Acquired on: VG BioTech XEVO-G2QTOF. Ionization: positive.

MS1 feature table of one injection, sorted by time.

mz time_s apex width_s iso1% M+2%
219.101 216 2.6e2 7 - -
757.198 216 2.1e2 8 - -
167.068 216 1.9e2 7 - -
201.146 216 1.6e2 8 - -
725.236 216 3.4e2 11 - -
205.119 216 2.0e2 13 - -
621.261 219 2.9e2 5 - -
181.085 219 2.1e2 16 - -
129.127 219 2.0e2 6 - -
109.102 219 1.5e2 9 - -
791.282 219 1.3e2 9 - -
936.241 219 3.8e2 9 - -
586.245 219 1.8e2 7 - -
853.290 219 1.7e2 8 - -
623.251 219 1.5e2 9 - -
449.108 220 4.5e2 14 - -
493.592 220 3.2e2 6 - -
169.124 220 2.4e2 10 - -
551.214 220 1.6e2 7 - -
168.063 220 1.3e2 13 - -
622.266 221 5.4e2 8 - -
551.192 221 4.5e2 8 - -
935.213 221 2.3e2 5 - -
937.323 221 1.9e2 6 - -
775.297 221 1.9e2 6 - -
606.277 222 2.6e2 8 - -
682.219 222 2.3e2 5 - -
208.141 222 2.3e2 15 - -
462.231 222 1.9e2 4 - -
233.155 222 1.4e2 13 - -
389.159 222 1.2e2 7 - -
129.056 222 1.2e2 5 - -
694.222 223 2.6e2 12 - -
227.164 223 2.4e2 7 - -
709.221 223 1.8e2 14 - -
639.240 223 1.7e2 12 - -
499.150 223 1.7e2 11 - -
189.126 224 5.8e2 15 - -
695.230 224 4.0e2 6 - -
875.241 224 2.8e2 7 - -
343.133 224 2.1e2 10 - -
149.093 224 1.7e2 14 - -
209.118 227 4.2e2 14 - -
875.217 227 2.0e2 9 - -
154.989 227 2.0e2 35 - -
339.105 228 3.8e2 10 - -
618.240 228 2.9e2 14 - -
165.053 228 2.0e2 10 - -
107.084 228 2.0e2 5 - -
787.218 228 1.6e2 7 - -
794.249 229 4.6e2 4 - -
355.098 229 3.7e2 19 - -
153.126 229 1.6e2 12 - -
149.933 229 1.2e2 9 - -
151.112 230 4.0e2 9 - -
986.309 230 2.5e2 7 - -
965.292 232 5.0e2 7 - -
425.152 232 4.1e2 9 - -
836.273 232 3.2e2 10 80 -
141.957 232 1.4e2 19 - -
579.195 235 4.4e2 19 - -
425.168 235 3.1e2 9 - -
483.199 236 3.8e2 14 - -
632.225 237 5.4e2 15 - -
303.133 237 2.1e2 7 - -
588.252 237 2.1e2 18 - -
677.237 237 1.7e2 15 - -
834.288 238 5.7e2 14 - -
579.221 238 2.2e2 9 - -
135.081 238 2.0e2 21 - -
627.176 239 3.2e2 14 - -
572.218 239 2.2e2 14 - -
163.076 239 1.7e2 7 - -
998.350 239 1.4e2 11 - -
586.179 239 1.2e2 13 - -
839.337 242 4.2e2 6 - -
435.122 242 3.4e2 7 - -
933.274 242 3.0e2 12 - -
499.160 242 2.7e2 14 - -
186.957 242 2.7e2 12 - -
481.130 242 2.3e2 13 - -
163.150 242 2.3e2 6 - -
655.183 242 2.2e2 11 - -
147.117 242 1.9e2 9 - -
634.223 243 5.5e2 7 - -
227.165 243 5.3e2 12 - -
224.168 243 2.8e2 4 - -
635.241 243 2.3e2 8 - -
580.194 243 1.3e2 13 - -
182.190 244 5.2e2 6 - -
175.146 244 3.5e2 13 - -
754.335 244 1.5e2 10 - -
761.270 246 3.2e2 10 - -
173.132 246 3.2e2 13 - -
110.020 247 4.3e2 7 - -
535.267 247 3.9e2 9 - -
427.168 247 2.9e2 11 - -
579.320 247 1.9e2 6 - -
447.092 250 5.8e2 5 - -
355.109 250 2.7e2 17 - -
205.124 250 2.6e2 12 - -
625.160 250 4.4e2 5 - -
682.220 250 4.0e2 14 - -
233.118 250 3.2e2 15 - -
693.278 251 2.3e2 16 - -
215.104 251 1.8e2 9 - -
493.196 251 1.6e2 13 - -
449.214 251 1.2e2 11 - -
595.164 252 5.8e2 4 - -
613.200 252 3.9e2 8 - -
339.113 252 2.7e2 9 - -
197.115 252 2.4e2 15 - -
709.210 252 2.0e2 20 - -
413.184 252 2.0e2 11 - -
223.136 252 1.4e2 6 - -
267.157 252 1.3e2 12 - -
669.234 253 4.5e2 10 - -
221.154 253 3.2e2 20 - -
207.064 253 2.2e2 27 - -
127.039 253 1.4e2 10 - -
163.113 254 2.8e2 9 - -
565.209 254 2.6e2 8 - -
547.217 254 1.7e2 17 - -
147.046 254 1.3e2 13 - -
112.016 254 1.2e2 7 - -
545.200 257 5.3e2 7 - -
193.157 257 5.0e2 6 - -
225.150 257 4.8e2 17 - -
708.220 257 2.6e2 7 - -
109.099 257 2.6e2 6 - -
777.252 257 2.5e2 12 - -
552.225 257 2.2e2 11 - -
899.287 257 2.2e2 8 - -
189.126 257 2.0e2 10 - -
670.247 257 1.9e2 13 - -
130.007 257 1.8e2 16 - -
555.178 257 1.8e2 12 - -
181.123 257 1.7e2 11 - -
293.105 258 4.7e2 4 - -
653.258 258 4.0e2 15 - -
465.188 258 3.9e2 4 - -
236.145 258 3.7e2 6 - -
455.176 258 2.2e2 15 - -
419.171 258 1.9e2 18 - -
141.092 258 1.5e2 19 - -
153.127 258 1.4e2 17 - -
372.203 259 4.1e2 10 - -
251.123 259 2.7e2 11 - -
529.201 259 2.4e2 10 - -
376.151 259 1.9e2 10 - -
643.159 259 1.7e2 11 - -
483.240 259 1.7e2 12 - -
254.153 260 5.9e2 8 - -
465.230 260 2.4e2 7 - -
501.240 260 2.4e2 15 - -
579.387 262 3.1e2 11 - -
451.125 262 1.5e2 14 - -
618.228 262 1.4e2 15 - -
709.244 262 1.3e2 11 - -
135.080 263 2.7e2 7 - -
664.223 263 2.5e2 10 - -
515.228 263 2.0e2 13 - -
535.190 263 2.0e2 11 - -
1071.376 263 1.7e2 7 - -
424.121 263 1.5e2 10 - -
171.992 263 1.5e2 14 - -
646.258 263 1.2e2 16 - -
579.180 265 4.5e2 7 - -
724.234 265 4.0e2 7 - -
610.179 265 3.1e2 18 - -
1020.433 265 3.0e2 14 - -
147.117 265 2.4e2 14 - -
597.192 265 2.1e2 7 - -
1078.401 266 4.7e2 4 - -
691.226 266 4.2e2 5 - -
531.192 266 1.4e2 14 - -
839.332 268 1.7e2 7 - -
583.220 269 5.8e2 7 - -
294.636 269 3.9e2 10 - -
588.258 269 3.5e2 7 - -
606.285 269 3.1e2 10 - -
639.257 270 1.2e2 8 - -
816.266 270 1.2e2 11 - -
692.219 273 5.5e2 10 - -
1021.415 273 4.5e2 9 - -
666.267 273 4.3e2 10 - -
638.267 273 4.0e2 5 - -
149.130 273 3.8e2 11 - -
620.266 273 2.7e2 13 - -
665.208 274 3.1e2 8 - -
393.190 274 1.8e2 19 - -
111.020 276 3.7e2 17 - -
509.174 276 3.5e2 11 - -
130.964 276 3.5e2 13 - -
677.231 276 2.8e2 10 - -
677.255 276 2.7e2 9 - -
665.369 276 1.3e2 9 - -
501.199 277 2.3e2 10 - -
186.954 277 2.1e2 9 - -
473.323 277 1.5e2 9 - -
